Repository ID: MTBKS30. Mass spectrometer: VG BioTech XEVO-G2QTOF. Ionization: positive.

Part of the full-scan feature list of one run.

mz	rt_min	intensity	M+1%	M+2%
622.377	4.27	6.7e2	-	-
312.122	4.27	5.8e2	-	-
503.269	4.27	1.0e3	-	-
459.312	4.27	9.3e2	-	-
606.278	4.28	5.8e2	-	-
473.200	4.28	5.4e2	-	-
803.205	4.28	1.4e3	-	-
596.172	4.28	9.9e2	-	-
169.086	4.28	7.0e2	-	-
610.315	4.28	6.1e2	-	-
467.239	4.28	1.0e3	28	-
303.048	4.28	5.4e2	-	-
621.353	4.29	1.1e3	-	-
604.376	4.29	5.7e2	-	-
467.244	4.29	8.1e2	-	-
510.205	4.29	7.4e2	-	-
971.436	4.29	5.6e2	-	-
405.274	4.29	8.9e2	-	-
611.161	4.29	7.7e2	-	-
562.190	4.29	7.6e2	-	-
345.238	4.29	6.3e2	-	-
641.150	4.29	1.2e3	-	-
151.111	4.29	1.2e3	-	-
479.124	4.29	8.7e2	-	-
742.410	4.29	5.8e2	-	-
858.381	4.29	9.5e2	-	-
742.424	4.29	5.9e2	-	-
207.140	4.30	9.1e2	-	-
619.257	4.30	6.0e2	-	-
225.147	4.30	8.2e2	-	-
510.212	4.30	9.2e2	-	-
741.396	4.30	9.2e2	-	-
406.205	4.30	8.7e2	-	-
585.233	4.30	6.3e2	-	-
562.183	4.30	5.9e2	-	-
211.166	4.30	1.3e3	-	-
562.203	4.30	8.3e2	-	-
952.247	4.30	6.7e2	-	-
528.232	4.30	5.3e2	-	-
503.260	4.30	1.2e3	35	-
